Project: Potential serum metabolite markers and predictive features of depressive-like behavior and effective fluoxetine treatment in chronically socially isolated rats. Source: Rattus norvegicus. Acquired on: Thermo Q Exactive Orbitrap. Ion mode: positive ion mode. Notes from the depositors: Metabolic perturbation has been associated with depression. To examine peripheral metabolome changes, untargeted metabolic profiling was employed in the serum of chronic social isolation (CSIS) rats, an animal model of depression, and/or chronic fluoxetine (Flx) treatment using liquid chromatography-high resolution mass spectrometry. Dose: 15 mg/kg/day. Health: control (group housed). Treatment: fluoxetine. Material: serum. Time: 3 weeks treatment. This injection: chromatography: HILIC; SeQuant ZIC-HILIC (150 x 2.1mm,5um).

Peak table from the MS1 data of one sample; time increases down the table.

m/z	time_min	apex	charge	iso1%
259.0894	20.80	2.1e4	-	-
170.0960	20.80	2.0e4	-	-
238.1183	20.80	1.9e4	-	-
144.1380	20.80	1.9e4	-	-
218.1608	21.02	3.1e4	-	-
174.0814	21.02	2.4e4	-	-
88.0755	21.13	1.2e6	-	-
118.0860	21.13	1.2e6	-	-
116.0704	21.13	6.0e5	-	-
74.0599	21.13	4.4e5	-	-
84.0572	21.13	3.9e5	-	-
114.0660	21.13	3.3e5	-	-
140.0013	21.13	3.6e4	-	-
270.9768	21.13	2.1e4	-	-
77.0699	21.19	4.0e4	-	-
83.0684	21.30	7.1e4	-	-
115.0537	21.30	2.2e4	-	-
172.1328	21.30	2.2e4	-	-
83.0804	21.35	3.7e4	-	-
496.3383	21.35	2.4e4	-	-
64.0159	21.46	7.3e5	-	-
132.1016	21.52	5.6e5	-	-
355.1537	21.52	7.4e4	-	-
215.1249	21.52	2.8e4	-	-
163.1156	21.52	1.9e4	-	-
90.0548	21.57	4.8e5	-	-
135.0026	21.57	1.1e5	-	-
70.0651	21.57	1.1e5	-	-
107.9666	21.63	3.9e4	-	-
118.0860	21.68	1.3e6	-	-
102.0548	21.68	2.5e5	-	-
228.2317	21.68	5.9e4	-	-
128.0618	21.68	2.9e4	-	-
238.0822	21.68	2.5e4	-	-
165.0463	21.68	2.4e4	-	-
82.9448	21.68	2.3e4	-	-
167.1063	21.68	2.0e4	-	-
98.9840	21.68	1.9e4	-	-
64.0159	21.74	7.4e5	-	-
60.0446	21.74	3.1e5	-	-
